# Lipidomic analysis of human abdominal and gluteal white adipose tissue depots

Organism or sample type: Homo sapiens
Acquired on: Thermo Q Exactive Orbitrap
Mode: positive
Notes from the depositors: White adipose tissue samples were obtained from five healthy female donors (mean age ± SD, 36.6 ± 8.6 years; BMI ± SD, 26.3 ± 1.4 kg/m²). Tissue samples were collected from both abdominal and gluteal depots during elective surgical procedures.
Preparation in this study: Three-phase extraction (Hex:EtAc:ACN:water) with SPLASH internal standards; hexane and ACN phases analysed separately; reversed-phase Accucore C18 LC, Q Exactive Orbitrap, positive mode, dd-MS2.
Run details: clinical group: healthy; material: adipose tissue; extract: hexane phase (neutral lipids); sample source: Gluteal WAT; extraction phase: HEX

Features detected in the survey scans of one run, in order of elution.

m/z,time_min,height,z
364.3581,6.33,1.4e5,-
259.1331,6.33,1.0e5,-
656.5104,6.33,9.9e4,-
519.4087,6.33,5.6e4,-
464.3749,6.37,1.4e6,1
565.4058,6.37,7.7e5,-
432.3007,6.37,3.2e5,-
546.4375,6.37,1.0e5,-
552.4846,6.42,3.7e5,1
324.3268,6.42,1.6e5,-
443.3042,6.42,1.1e5,-
294.2411,6.42,1.1e5,-
509.4620,6.42,1.1e5,-
296.2309,6.42,8.9e4,-
293.1746,6.42,8.8e4,-
748.0374,6.42,6.8e4,-
375.8448,6.42,6.6e4,-
544.4241,6.42,6.4e4,-
644.4943,6.42,6.3e4,-
557.3470,6.42,5.9e4,-
525.3116,6.46,1.7e6,-
423.3268,6.46,4.0e5,-
460.3646,6.46,1.7e5,-
551.3937,6.46,1.2e5,-
407.3142,6.46,8.2e4,-
552.3936,6.46,7.6e4,-
667.4808,6.46,7.2e4,-
376.2708,6.46,6.9e4,-
558.4378,6.46,6.7e4,-
450.3378,6.50,9.6e5,1
716.5310,6.50,7.3e4,-
317.8861,6.55,1.3e5,-
327.3458,6.55,7.4e4,-
302.2333,6.55,5.8e4,-
554.4432,6.59,4.3e5,-
422.3428,6.59,1.5e5,-
721.4892,6.59,5.8e4,-
683.3683,6.64,9.9e4,-
312.3268,6.68,1.7e6,1
447.3843,6.68,2.9e5,-
560.4530,6.68,6.6e4,-
778.6570,6.68,6.0e4,-
906.7763,6.68,5.9e4,-
327.2536,6.72,8.8e5,1
490.4024,6.72,3.6e5,-
508.4585,6.72,3.3e5,-
659.2886,6.72,1.3e5,-
365.2783,6.72,1.3e5,-
503.4145,6.72,1.1e5,-
561.3391,6.72,1.1e5,-
266.1733,6.77,2.2e5,-
399.3479,6.77,8.4e4,-
478.3903,6.81,1.1e6,1
338.3424,6.81,1.1e6,1
360.3247,6.81,2.2e5,-
400.4159,6.81,1.1e5,-
257.1001,6.81,1.1e5,-
371.3272,6.81,7.7e4,-
443.8334,6.81,6.4e4,-
460.2934,6.81,6.4e4,-
528.4276,6.81,6.2e4,-
471.2884,6.85,3.7e5,1
502.4115,6.85,3.5e5,-
279.1808,6.85,7.2e4,-
453.1665,6.85,6.0e4,-
509.3254,6.90,9.4e5,1
326.3424,6.90,3.2e5,-
257.1905,6.90,8.5e4,-
508.3683,6.90,8.2e4,-
411.1728,6.90,7.8e4,-
866.7804,6.90,6.6e4,-
306.2433,6.90,6.3e4,-
464.4321,6.94,3.2e5,1
402.3582,6.94,6.3e4,-
259.1546,6.99,3.9e5,-
445.3326,6.99,1.8e5,-
322.2724,6.99,7.7e4,-
494.8306,6.99,6.6e4,-
474.3441,6.99,5.7e4,-
612.1650,7.03,6.6e5,1
971.7534,7.03,1.6e5,1
964.7832,7.03,1.2e5,-
966.7980,7.03,9.3e4,-
504.3208,7.03,7.4e4,-
554.4190,7.03,6.6e4,-
652.5530,7.03,6.3e4,-
552.1981,7.08,1.8e6,1
710.4920,7.08,4.7e5,1
687.4160,7.08,3.6e5,-
371.1019,7.08,2.5e5,-
804.2651,7.08,2.4e5,-
355.0706,7.08,2.4e5,-
379.2529,7.08,2.0e5,-
467.3145,7.08,1.4e5,-
969.7389,7.08,1.3e5,1
299.0624,7.08,9.0e4,-
571.4615,7.08,8.5e4,-
301.9009,7.08,7.3e4,-
369.2640,7.08,6.9e4,-
280.8908,7.08,6.0e4,-
568.4588,7.12,6.3e5,1
340.3582,7.12,1.9e5,-
341.2694,7.12,7.0e4,-
655.5722,7.12,7.0e4,-
420.4058,7.16,4.3e5,1
403.3788,7.16,1.2e5,-
385.8738,7.16,1.0e5,-
422.8825,7.16,7.3e4,-
710.5941,7.16,6.8e4,-
356.2895,7.21,7.7e4,-
458.3491,7.21,6.7e4,-
302.2331,7.21,5.5e4,-
447.3154,7.25,1.5e5,-
279.1808,7.25,9.1e4,-
910.7167,7.25,8.6e4,-
645.4683,7.25,8.0e4,-
520.3342,7.25,7.4e4,-
747.5364,7.25,6.4e4,-
510.3567,7.30,3.0e5,1
469.2953,7.30,1.8e5,-
536.4329,7.30,1.2e5,-
469.3938,7.30,7.5e4,-
537.3142,7.34,1.6e6,1
582.3719,7.34,1.3e6,1
915.6699,7.34,1.2e6,1
554.3407,7.34,6.6e5,-
559.2958,7.34,6.3e5,-
666.4298,7.34,2.6e5,-
860.5989,7.34,1.4e5,-
366.3737,7.38,4.1e5,-
859.6076,7.38,2.5e5,-
469.3022,7.38,1.6e5,-
359.3527,7.38,1.5e5,-
289.1802,7.38,1.4e5,-
461.3989,7.38,1.2e5,-
557.9163,7.38,7.1e4,-
345.2643,7.38,7.0e4,-
337.2360,7.38,5.7e4,-
332.2801,7.38,5.5e4,-
414.4315,7.43,3.2e5,1
376.3792,7.43,1.8e5,-
255.1961,7.43,7.6e4,-
904.7630,7.43,5.8e4,-
544.4226,7.43,5.3e4,-
915.7073,7.47,4.1e5,-
476.3089,7.47,8.7e4,-
627.5407,7.47,7.3e4,-
821.7444,7.47,6.9e4,-
862.7506,7.47,6.7e4,-
496.5101,7.47,5.9e4,-
448.3918,7.52,7.8e5,1
431.3528,7.52,3.5e5,-
472.4377,7.52,2.0e5,-
376.3065,7.52,1.9e5,-
427.3793,7.56,4.1e5,1
444.4061,7.56,2.3e5,-
696.4758,7.56,1.3e5,-
277.1289,7.56,1.2e5,-
492.4435,7.56,1.0e5,-
561.3197,7.56,9.5e4,-
315.2537,7.56,8.4e4,-
272.9451,7.56,8.0e4,-
594.4470,7.56,7.4e4,-
644.4940,7.56,6.5e4,-
425.3637,7.61,4.2e5,1
556.3652,7.61,1.7e5,-
270.2797,7.61,1.5e5,-
470.4212,7.61,1.5e5,-
375.8448,7.61,8.3e4,-
507.1393,7.61,7.9e4,-
518.3705,7.61,7.5e4,-
499.0801,7.61,6.9e4,-
726.6250,7.61,6.7e4,-
580.4177,7.61,6.5e4,-
836.7349,7.61,6.3e4,-
259.9161,7.61,6.2e4,-
307.1909,7.65,4.9e5,-
929.6854,7.65,1.4e5,-
483.8435,7.65,8.5e4,-
341.2330,7.65,7.3e4,-
391.8301,7.65,6.9e4,-
506.4218,7.70,1.4e6,1
535.4007,7.70,2.6e5,-
740.6403,7.70,5.8e4,-
463.3202,7.74,8.2e4,-
499.3197,7.79,7.1e5,1
457.2732,7.79,1.2e5,-
486.3794,7.79,5.7e4,-
514.8779,7.79,5.4e4,-
513.4198,7.83,6.6e4,-
302.2332,7.83,5.9e4,-
369.2643,7.83,5.5e4,-
433.3662,7.87,3.4e5,-
352.3581,7.87,1.5e5,-
513.3894,7.87,6.8e4,-
545.3827,7.87,6.7e4,-
540.4275,7.92,4.2e5,1
490.4030,7.96,4.0e5,1
328.2572,7.96,9.5e4,-
747.5360,7.96,6.8e4,-
602.4287,7.96,6.2e4,-
429.2615,7.96,5.8e4,-
363.3113,7.96,5.2e4,-
371.3277,7.96,5.2e4,-
355.2849,8.01,7.9e5,1
530.4429,8.01,2.8e5,1
445.3687,8.01,1.9e5,-
558.4744,8.01,7.5e4,-
911.6605,8.01,7.5e4,-
344.2438,8.01,6.1e4,-
865.7695,8.01,6.1e4,-
663.4554,8.01,5.5e4,-
694.4611,8.05,5.9e5,-
677.4344,8.05,2.5e5,-
355.0707,8.05,1.9e5,-
546.4896,8.05,1.7e5,-
409.2727,8.05,6.5e4,-
267.2325,8.05,6.0e4,-
368.2204,8.05,5.9e4,-
495.8354,8.05,5.5e4,-
460.2932,8.05,5.0e4,-
686.1838,8.10,7.5e5,1
259.9163,8.10,5.6e4,-
494.8306,8.10,5.6e4,-
295.2126,8.10,5.4e4,-
520.4376,8.14,1.2e5,-
615.4889,8.14,7.6e4,-
520.3338,8.14,6.4e4,-
467.3179,8.18,3.5e5,1
475.3798,8.18,2.3e5,-
445.3365,8.18,1.1e5,-
317.1157,8.18,7.2e4,-
424.2033,8.18,5.5e4,-
546.8329,8.18,5.2e4,-
497.3619,8.23,2.8e5,1
654.2488,8.23,1.0e5,-
513.3365,8.23,6.9e4,-
764.6410,8.23,5.0e4,-
358.8548,8.27,9.6e4,-
710.5946,8.27,6.7e4,-
904.7632,8.27,5.6e4,-
504.3214,8.27,5.3e4,-
576.4673,8.32,4.1e5,1
569.3653,8.32,2.5e5,1
458.3491,8.32,5.5e4,-
561.1111,8.32,5.3e4,-
531.4095,8.36,1.8e6,1
553.3917,8.36,1.8e6,1
450.3474,8.36,2.4e5,-
427.3584,8.36,1.1e5,-
314.2779,8.36,5.0e4,-
569.3865,8.41,3.7e5,1
564.4309,8.41,3.0e5,1
585.3602,8.41,1.0e5,-
592.4618,8.41,8.7e4,-
499.0803,8.41,6.1e4,-
481.2854,8.41,5.8e4,-
778.6574,8.41,5.1e4,-
955.7596,8.45,1.8e6,1
933.7774,8.45,9.6e5,1
978.8355,8.45,3.0e5,1
971.7330,8.45,1.8e5,-
1192.8059,8.45,1.5e5,-
325.2014,8.45,5.4e4,-
494.3549,8.45,5.1e4,-
274.2746,8.45,5.1e4,-
374.0639,8.49,6.7e4,-
395.3320,8.54,3.3e5,-
948.7883,8.54,1.6e5,-
261.0931,8.54,6.1e4,-
572.4354,8.54,5.4e4,-
475.3112,8.54,5.0e4,-
470.8536,8.54,4.8e4,-
494.5674,8.58,1.8e5,1
417.3470,8.58,6.4e4,-
402.3590,8.58,5.4e4,-
1199.7769,8.63,3.6e5,-
594.4470,8.63,5.6e4,-
441.3739,8.67,2.4e5,-
373.9008,8.67,6.2e4,-
424.2037,8.67,5.8e4,-
294.8792,8.67,5.5e4,-
295.2129,8.72,6.4e4,-
409.3114,8.76,1.0e6,1
511.3779,8.76,9.5e4,-
422.3430,8.80,2.9e5,-
726.0240,8.80,7.5e4,-
609.3272,8.85,9.6e4,-
327.2172,8.85,5.1e4,-
518.3709,8.85,5.0e4,-
479.2630,8.89,5.9e4,-
269.1754,8.89,5.1e4,-
438.3483,8.94,5.3e5,1
416.3648,8.94,2.9e5,-
469.3669,8.94,1.9e5,-
447.3844,8.94,6.8e4,-
386.8787,8.94,5.2e4,-
696.5794,8.94,4.8e4,-
385.2354,8.98,5.4e4,-
383.3318,9.03,1.1e5,-
607.3927,9.07,3.8e5,-
449.3616,9.07,7.1e4,-
429.1234,9.07,5.6e4,-
838.7492,9.12,5.9e4,-
490.8708,9.12,5.8e4,-
778.6572,9.12,5.5e4,-
586.4393,9.16,3.8e5,-
702.8657,9.16,5.7e4,-
391.1083,9.16,5.6e4,-
522.8545,9.16,5.5e4,-
760.2027,9.25,4.5e5,1
640.5890,9.25,2.8e5,1
325.2380,9.25,5.9e4,-
565.3879,9.30,1.8e6,1
738.5237,9.30,4.7e5,-
710.4923,9.30,3.3e5,-
715.4478,9.30,2.4e5,-
383.3163,9.30,2.3e5,-
558.4741,9.30,2.0e5,1
503.4125,9.30,7.4e4,-
645.4688,9.30,6.5e4,-
740.6403,9.30,6.4e4,-
525.3937,9.30,6.0e4,-
252.0507,9.30,5.5e4,-
474.3440,9.30,5.0e4,-
547.4009,9.34,1.0e6,1
569.3827,9.34,7.6e5,1
647.4239,9.34,6.3e5,1
592.4587,9.34,2.9e5,-
585.3569,9.34,1.7e5,-
866.7801,9.34,7.5e4,-
443.8334,9.34,6.5e4,-
302.2332,9.34,5.5e4,-
416.3747,9.39,1.7e5,-
371.1021,9.39,8.0e4,-
638.4732,9.39,6.0e4,-
475.3109,9.39,5.3e4,-
554.4796,9.43,2.2e5,-
559.4348,9.43,2.0e5,-
485.3613,9.43,1.6e5,-
307.8574,9.47,1.2e5,-
371.2804,9.47,6.5e4,-
518.3712,9.47,5.8e4,-
259.9163,9.47,5.4e4,-
561.1108,9.47,5.3e4,-
445.3688,9.52,1.1e6,1
468.3378,9.52,8.7e5,-
535.4011,9.52,2.4e5,-
493.3904,9.52,2.1e5,-
580.4950,9.52,1.6e5,-
363.3112,9.52,5.9e4,-
607.3926,9.56,9.2e5,1
652.4505,9.56,7.4e5,-
624.4192,9.56,5.2e5,-
629.3744,9.56,4.0e5,-
680.4822,9.56,6.5e4,-
836.7354,9.56,5.9e4,-
532.3863,9.56,5.8e4,-
764.6420,9.56,5.8e4,-
460.3351,9.65,3.5e5,-
454.8666,9.65,6.9e4,-
602.4285,9.65,5.4e4,-
712.6098,9.65,5.3e4,-
624.5218,9.70,1.2e5,-
290.8672,9.70,1.2e5,-
652.5531,9.70,6.9e4,-
623.4544,9.70,6.4e4,-
391.8302,9.70,5.3e4,-
598.5071,9.74,6.0e4,-
494.3549,9.74,4.8e4,-
539.4089,9.78,2.5e5,1
562.4845,9.78,1.1e5,-
575.4304,9.78,7.1e4,-
644.4937,9.78,6.4e4,-
570.4757,9.78,6.3e4,-
563.8229,9.78,5.9e4,-
419.2483,9.83,1.2e5,-
401.2185,9.83,6.4e4,-
417.3469,9.83,5.9e4,-
429.8444,9.83,4.9e4,-
606.5108,9.87,1.9e5,-
429.1233,9.92,5.5e4,-
475.3817,9.92,4.8e4,-
522.5989,9.96,2.5e5,1
596.4894,9.96,1.9e5,-
647.4242,9.96,1.5e5,-
674.4128,9.96,8.6e4,-
615.4890,9.96,6.7e4,-
862.7510,9.96,6.5e4,-
907.7804,9.96,6.2e4,-
369.2644,9.96,6.0e4,-
445.3687,10.01,2.2e5,1
447.3840,10.01,1.4e5,-
331.0029,10.01,1.3e5,-
758.5715,10.01,9.0e4,-
558.4729,10.01,6.6e4,-
314.2778,10.01,6.0e4,-
259.9162,10.01,5.5e4,-
616.4613,10.01,5.4e4,-
519.4400,10.05,1.9e5,1
